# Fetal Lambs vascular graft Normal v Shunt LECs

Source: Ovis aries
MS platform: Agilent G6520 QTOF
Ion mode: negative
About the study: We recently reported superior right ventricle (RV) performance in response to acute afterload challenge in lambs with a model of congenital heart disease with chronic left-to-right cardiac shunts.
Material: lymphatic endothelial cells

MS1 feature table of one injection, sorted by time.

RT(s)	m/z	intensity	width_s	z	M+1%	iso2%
722	204.969	1.3e3	11	-	-	-
722	270.940	9.6e2	12	-	-	-
723	156.954	1.5e3	52	-	-	-
723	398.814	9.1e2	6	-	-	-
723	201.027	8.2e2	7	-	-	-
724	394.845	9.9e2	66	-	-	-
724	270.944	8.9e2	18	-	-	-
725	766.012	9.6e2	109	-	-	-
725	252.902	9.4e2	8	-	-	-
726	392.845	9.3e2	12	-	-	-
727	412.821	1.0e3	30	1	31	-
727	256.907	1.0e3	14	-	-	-
727	254.958	8.5e2	7	-	-	-
728	867.006	1.1e3	34	-	-	-
728	182.962	9.0e2	22	-	-	-
729	398.809	1.1e3	8	-	-	-
729	195.048	9.2e2	20	-	-	-
732	691.975	1.1e3	90	-	-	-
732	284.266	9.0e2	24	-	-	-
732	232.923	8.2e2	21	-	-	-
734	204.913	1.8e3	129	-	-	-
734	402.791	1.1e3	67	-	-	-
734	195.051	8.4e2	9	-	-	-
735	408.830	1.2e3	44	-	-	-
737	194.936	1.0e3	14	-	-	-
737	867.011	9.9e2	25	-	-	-
738	241.217	8.4e2	15	-	-	-
741	136.936	1.3e3	22	-	-	-
742	115.076	1.1e3	62	-	-	-
742	202.993	8.9e2	13	-	-	-
744	262.930	8.6e2	13	-	-	-
745	194.930	1.1e3	8	-	-	-
745	180.861	1.0e3	71	-	-	-
746	202.988	1.1e3	25	-	-	-
746	252.902	9.4e2	20	-	-	-
746	182.961	9.0e2	14	-	-	-
747	162.975	1.6e3	12	-	-	-
747	412.820	1.1e3	34	-	-	-
747	247.061	9.7e2	14	-	-	-
747	414.817	8.3e2	6	-	-	-
748	232.927	1.1e3	23	-	-	-
749	254.900	1.3e3	54	-	-	-
750	235.178	8.9e2	11	-	-	-
750	156.950	8.4e2	8	-	-	-
751	194.934	1.4e3	6	-	-	-
752	135.971	1.1e3	28	-	-	-
752	396.836	1.1e3	29	-	-	-
753	256.899	9.8e2	8	-	-	-
755	969.012	9.9e2	13	-	-	-
755	249.976	9.1e2	15	-	-	-
757	282.251	1.3e3	34	-	-	-
757	134.980	1.1e3	20	-	-	-
757	398.811	8.7e2	7	-	-	-
758	136.937	1.1e3	10	-	-	-
759	433.292	9.7e2	32	-	-	-
759	422.838	8.3e2	26	-	-	-
760	410.822	1.1e3	7	-	-	-
760	284.267	9.6e2	91	-	-	-
760	247.055	8.7e2	8	-	-	-
763	233.045	1.3e3	104	-	-	-
765	867.006	9.7e2	60	-	-	-
765	168.837	9.0e2	5	-	-	-
766	394.840	8.8e2	15	-	-	-
767	156.950	8.4e2	29	-	-	-
767	433.294	8.3e2	17	-	-	-
770	262.929	1.1e3	38	-	-	-
770	256.899	1.0e3	45	-	-	-
771	881.024	1.4e3	38	-	-	-
771	282.253	1.1e3	5	-	-	-
772	263.036	1.7e3	33	-	-	-
773	199.169	9.8e2	44	-	-	-
774	162.981	1.1e3	16	-	-	-
774	280.987	9.1e2	24	-	-	-
776	134.981	1.0e3	21	-	-	-
776	149.004	9.0e2	40	-	-	-
776	265.149	8.3e2	22	-	-	-
778	138.940	1.2e3	9	-	-	-
778	265.144	8.2e2	8	-	-	-
780	426.833	8.7e2	17	-	-	-
781	138.941	1.2e3	38	-	-	-
781	178.864	1.1e3	153	-	-	-
783	402.788	1.1e3	30	-	-	-
784	201.025	1.5e3	86	-	-	-
784	180.861	1.1e3	46	-	-	-
786	171.138	1.5e3	81	-	-	-
788	867.011	8.7e2	10	-	-	-
788	424.835	8.3e2	7	-	-	-
789	263.033	1.7e3	10	-	-	-
790	204.913	1.2e3	27	-	-	-
791	174.956	8.5e2	9	-	-	-
792	410.830	1.1e3	39	-	-	-
792	258.915	8.6e2	19	-	-	-
793	400.797	1.1e3	11	-	-	-
794	282.250	1.3e3	22	-	-	-
794	235.179	9.4e2	14	-	-	-
795	282.253	1.5e3	52	-	-	-
795	172.829	1.0e3	49	-	-	-
795	180.859	8.7e2	4	-	-	-
795	247.057	8.3e2	13	-	-	-
796	422.846	8.4e2	11	-	-	-
797	199.172	1.1e3	8	-	-	-
797	173.957	9.0e2	39	-	-	-
797	265.149	8.7e2	10	-	-	-
800	414.814	8.9e2	50	-	-	-
803	134.875	1.5e3	159	-	-	-
805	412.820	9.9e2	41	-	-	-
807	179.010	1.7e3	14	-	-	-
808	174.959	1.2e3	8	-	-	-
808	1176.234	8.5e2	66	-	-	-
813	256.236	1.3e3	97	-	-	-
813	728.043	1.0e3	12	-	-	-
814	746.057	8.2e2	18	-	-	-
815	272.954	1.7e3	12	-	-	-
815	722.035	1.3e3	15	-	-	-
817	426.019	1.6e3	13	-	-	-
817	766.022	9.6e2	10	-	-	-
817	448.002	8.9e2	12	-	-	-
821	605.997	1.8e3	190	-	-	-
823	400.802	9.9e2	18	-	-	-
824	176.994	1.0e3	31	-	-	-
824	410.826	9.9e2	6	-	-	-
825	394.845	9.0e2	28	-	-	-
826	691.976	1.2e3	170	-	-	-
826	807.990	1.1e3	83	-	-	-
826	172.832	1.1e3	21	-	-	-
826	256.895	9.6e2	32	-	-	-
826	174.959	8.6e2	7	-	-	-
826	420.848	8.5e2	34	-	-	-
827	235.182	8.9e2	10	-	-	-
829	706.997	1.5e3	41	-	-	-
829	202.987	8.6e2	8	-	-	-
831	406.862	8.3e2	7	-	-	-
835	179.010	1.7e3	10	-	-	-
835	424.837	1.1e3	59	-	-	-
835	194.988	8.8e2	25	-	-	-
836	390.250	8.7e2	28	-	-	-
836	291.198	8.4e2	49	-	-	-
838	138.941	9.8e2	30	-	-	-
841	155.946	9.9e2	20	-	-	-
843	194.934	1.0e3	10	-	-	-
844	265.149	1.1e3	41	-	-	-
845	202.989	8.9e2	8	-	-	-
846	396.215	8.9e2	20	-	-	-
847	156.946	9.8e2	74	-	-	-
848	978.980	8.9e2	39	-	-	-
849	254.901	1.5e3	42	-	-	-
849	1031.989	1.5e3	7	-	-	-
849	422.841	1.0e3	35	-	-	-
849	408.848	8.5e2	31	-	-	-
852	199.169	9.9e2	49	-	-	-
852	396.840	9.5e2	35	-	-	-
852	138.940	9.3e2	30	-	-	-
853	908.056	1.2e3	10	-	-	-
854	165.013	8.2e2	19	-	-	-
855	325.184	1.0e3	61	-	-	-
855	305.215	8.8e2	14	-	-	-
856	201.025	1.3e3	46	-	-	-
856	258.919	1.0e3	11	-	-	-
856	882.997	9.4e2	170	-	-	-
859	244.964	1.7e3	13	-	-	-
859	227.203	8.4e2	7	-	-	-
860	178.977	1.7e3	20	-	-	-
861	254.898	1.3e3	18	-	-	-
861	199.172	1.1e3	11	-	-	-
861	414.814	9.7e2	55	-	-	-
861	310.902	9.0e2	13	-	-	-
862	1040.038	1.7e3	82	1	34	-
862	176.991	9.5e2	7	-	-	-
863	171.137	1.7e3	59	-	-	-
863	192.886	1.0e3	16	-	-	-
863	256.898	1.0e3	63	-	-	-
864	141.014	1.1e3	9	-	-	-
864	410.838	9.4e2	27	-	-	-
867	179.014	1.8e3	9	-	-	-
868	292.888	1.5e3	13	-	-	-
868	284.268	8.8e2	16	-	-	-
869	194.986	9.9e2	18	-	-	-
870	605.992	1.8e3	10	-	-	-
871	170.833	1.1e3	143	-	-	-
871	420.849	8.9e2	21	-	-	-
874	116.960	8.7e2	16	-	-	-
876	244.963	1.6e3	5	-	-	-
876	115.076	1.1e3	39	-	-	-
876	233.923	9.4e2	16	-	-	-
876	311.169	9.4e2	77	-	-	-
877	416.267	8.6e2	43	-	-	-
878	410.842	1.0e3	7	-	-	-
878	194.988	1.0e3	17	-	-	-
878	258.918	1.0e3	21	-	-	-
880	581.366	9.0e2	78	1	46	-
881	422.843	1.3e3	34	-	-	-
881	410.833	8.3e2	8	-	-	-
882	408.847	9.9e2	21	-	-	-
882	165.017	8.6e2	8	-	-	-
883	201.023	1.1e3	9	-	-	-
884	258.915	1.4e3	20	-	-	-
884	396.215	8.6e2	45	-	-	-
885	227.199	1.1e3	13	-	-	-
888	138.869	9.3e2	55	-	-	-
889	155.946	1.1e3	44	-	-	-
891	174.956	1.3e3	27	-	-	-
892	305.214	8.6e2	6	-	-	-
894	138.939	9.5e2	25	-	-	-
894	352.853	8.4e2	89	-	-	-
896	227.202	1.0e3	16	-	-	-
896	208.069	9.2e2	11	-	-	-
896	116.961	8.9e2	13	-	-	-
896	208.932	8.5e2	20	-	-	-
897	284.269	8.6e2	22	-	-	-
897	438.856	8.3e2	14	-	-	-
898	173.957	1.5e3	108	-	-	-
898	256.235	1.3e3	19	-	-	-
898	172.830	1.3e3	40	-	-	-
899	414.819	9.2e2	20	-	-	-
900	234.922	1.0e3	66	-	-	-
901	171.139	1.5e3	11	-	-	-
901	410.843	1.0e3	7	-	-	-
903	265.148	1.7e3	93	-	-	-
903	155.947	1.1e3	41	-	-	-
903	202.989	8.2e2	11	-	-	-
906	174.957	1.2e3	32	-	-	-
908	414.811	1.1e3	10	-	-	-
908	176.897	9.2e2	18	-	-	-
909	286.911	1.2e3	66	-	-	-
909	380.976	8.7e2	10	-	-	-
909	330.979	8.6e2	13	-	-	-
911	233.042	9.1e2	22	-	-	-
912	310.901	1.2e3	40	-	-	-
912	350.857	8.6e2	19	-	-	-
912	396.212	8.4e2	10	-	-	-
912	233.049	8.4e2	8	-	-	-
916	192.886	1.1e3	33	-	-	-
916	325.185	1.1e3	46	-	-	-
917	171.137	1.6e3	28	-	-	-
918	138.939	1.1e3	14	-	-	-
919	438.855	9.0e2	23	-	-	-
919	388.966	8.5e2	22	-	-	-
919	218.937	8.4e2	22	-	-	-
920	780.027	1.3e3	157	-	-	-
920	410.844	1.3e3	18	-	-	-
920	256.899	1.1e3	53	-	-	-
920	194.983	1.1e3	13	-	-	-
921	176.897	1.0e3	13	-	-	-
921	222.021	1.0e3	4	-	-	-
921	233.044	9.4e2	18	-	-	-
921	434.867	9.1e2	24	-	-	-
921	198.958	8.5e2	11	-	-	-
922	282.251	1.4e3	67	-	-	-
922	807.990	1.3e3	107	-	-	-
922	424.840	1.3e3	16	-	-	-
922	300.990	1.0e3	20	-	-	-
923	256.237	1.3e3	36	-	-	-
923	284.266	8.3e2	24	-	-	-
924	398.834	8.6e2	11	-	-	-
925	258.920	1.5e3	47	-	-	-
925	426.835	9.8e2	53	-	-	-
926	422.842	1.2e3	24	-	-	-
926	414.819	8.5e2	14	-	-	-
927	311.174	1.0e3	6	-	-	-
927	196.889	9.9e2	8	-	-	-
929	396.216	1.0e3	17	-	-	-
929	233.042	9.8e2	8	-	-	-
929	305.219	9.2e2	8	-	-	-
929	236.004	9.1e2	20	-	-	-
930	310.902	1.4e3	15	-	-	-
930	325.180	1.1e3	12	-	-	-
930	227.202	1.0e3	27	-	-	-
930	396.845	9.6e2	19	-	-	-
930	882.995	9.2e2	41	-	-	-
930	291.198	8.4e2	23	-	-	-
931	338.965	9.6e2	10	-	-	-
931	311.169	9.4e2	5	-	-	-
931	115.076	8.8e2	40	-	-	-
932	201.025	1.4e3	40	-	-	-
933	272.883	1.7e3	35	-	-	-
933	433.298	1.7e3	9	-	-	-
933	199.168	9.4e2	23	-	-	-
933	276.945	9.1e2	62	-	-	-
934	262.931	1.1e3	17	-	-	-
938	176.917	9.5e2	4	-	-	-
944	235.183	9.1e2	9	-	-	-
945	866.005	1.7e3	180	-	-	-
945	171.138	1.2e3	15	-	-	-
945	256.238	1.2e3	10	-	-	-
945	265.148	1.1e3	11	-	-	-
945	116.928	1.0e3	4	-	-	-
945	223.024	8.7e2	12	-	-	-
945	173.079	8.3e2	10	-	-	-
946	194.987	9.8e2	11	-	-	-
946	238.978	9.4e2	6	-	-	-
946	436.863	8.8e2	18	-	-	-
946	225.014	8.3e2	8	-	-	-
946	201.111	8.3e2	22	-	-	-
947	258.920	1.4e3	9	-	-	-
947	111.009	1.3e3	7	-	-	-
947	691.975	1.0e3	44	-	-	-
947	192.885	8.9e2	7	-	-	-
947	130.991	8.8e2	7	-	-	-
947	177.040	8.2e2	12	-	-	-
948	115.076	1.2e3	6	-	-	-
948	233.048	1.0e3	9	-	-	-
948	438.857	9.1e2	9	-	-	-
949	116.960	1.2e3	17	-	-	-
950	201.026	1.5e3	27	-	-	-
950	414.809	9.0e2	9	-	-	-
951	176.044	1.1e3	48	-	-	-
951	422.843	1.1e3	20	-	-	-
952	196.878	8.6e2	8	-	-	-
953	416.266	8.4e2	24	-	-	-
954	572.078	9.4e2	14	-	-	-
955	254.900	1.3e3	15	-	-	-
955	256.899	1.0e3	32	-	-	-
955	152.045	9.8e2	8	-	-	-
956	258.915	1.1e3	11	-	-	-
958	289.017	1.8e3	8	-	-	-
958	136.986	1.7e3	11	-	-	-
958	424.838	1.1e3	15	-	-	-
958	414.818	9.6e2	17	-	-	-
958	173.959	9.1e2	5	-	-	-
959	386.970	1.6e3	8	-	-	-
959	163.020	9.2e2	10	-	-	-
959	310.995	8.4e2	5	-	-	-
960	564.049	1.8e3	11	-	-	-
960	194.990	1.1e3	18	-	-	-
960	194.879	1.1e3	12	-	-	-
960	176.990	9.1e2	12	-	-	-
961	235.996	1.6e3	12	-	-	-
961	138.870	9.9e2	29	-	-	-
961	585.066	8.8e2	8	-	-	-
963	254.900	1.3e3	14	-	-	-
963	180.861	1.0e3	15	-	-	-
963	422.849	9.4e2	9	-	-	-
964	305.030	1.5e3	4	-	-	-
964	313.971	1.2e3	9	-	-	-
964	311.168	1.0e3	26	-	-	-
964	276.947	8.3e2	17	-	-	-
965	392.948	1.0e3	11	-	-	-
965	438.856	9.7e2	40	-	-	-
966	481.008	1.3e3	9	-	-	-
967	141.016	1.5e3	29	-	-	-
967	429.019	1.3e3	9	-	-	-
967	252.951	1.1e3	6	-	-	-
967	325.181	9.0e2	6	-	-	-
968	1036.145	1.4e3	9	1	56	-
968	828.108	9.1e2	19	1	44	-
969	822.100	1.4e3	14	1	36	-
969	199.171	9.5e2	8	-	-	-
969	678.091	9.0e2	15	-	-	-
971	145.015	1.2e3	23	-	-	-
971	807.992	1.2e3	21	-	-	-
971	511.019	1.1e3	9	-	-	-
972	193.985	1.0e3	10	-	-	-
973	190.975	1.8e3	4	-	-	-
974	168.990	1.3e3	17	-	-	-
974	1044.180	8.2e2	9	1	56	-
975	547.051	1.5e3	11	-	-	-
975	1072.175	1.4e3	10	1	35	-
975	300.990	1.3e3	28	-	-	-
975	1096.167	1.2e3	9	1	42	-
975	223.017	1.0e3	7	-	-	-
976	541.033	1.6e3	13	-	-	-
976	256.236	1.4e3	57	-	-	-
976	141.010	1.4e3	6	-	-	-
976	276.951	1.0e3	10	-	-	-
977	336.997	1.8e3	19	-	-	-
977	577.061	1.2e3	11	-	-	-
977	416.954	1.1e3	11	-	-	-
978	571.041	1.7e3	14	-	-	-
978	267.042	1.6e3	14	-	-	-
978	120.037	1.6e3	8	-	-	-
978	282.251	1.4e3	37	-	-	-
978	422.840	1.2e3	15	-	-	-
978	412.829	9.8e2	9	-	-	-
978	553.066	9.6e2	11	-	-	-
978	280.236	8.3e2	37	-	-	-
979	367.007	1.8e3	13	-	-	-
979	384.988	1.7e3	9	-	-	-
979	436.860	1.1e3	54	-	-	-
979	446.963	9.8e2	8	-	-	-
979	601.052	9.5e2	10	-	-	-
979	414.815	8.6e2	37	-	-	-
980	216.913	1.3e3	5	-	-	-
981	176.931	1.1e3	9	-	-	-
981	680.102	8.3e2	16	-	-	-
982	160.961	1.5e3	24	-	-	-
982	291.199	8.6e2	35	-	-	-
983	780.028	1.2e3	48	-	-	-
983	424.839	1.2e3	67	-	-	-
984	388.968	1.8e3	6	-	-	-
984	161.005	1.3e3	8	-	-	-
987	136.871	1.2e3	116	-	-	-
987	807.984	1.1e3	6	-	-	-
987	408.858	9.2e2	7	-	-	-
987	350.844	9.0e2	14	-	-	-
988	232.926	9.5e2	10	-	-	-
988	223.025	8.4e2	10	-	-	-
989	412.835	1.1e3	9	-	-	-
989	199.169	1.0e3	85	-	-	-
990	256.898	1.1e3	38	-	-	-
994	502.007	1.7e3	14	-	-	-
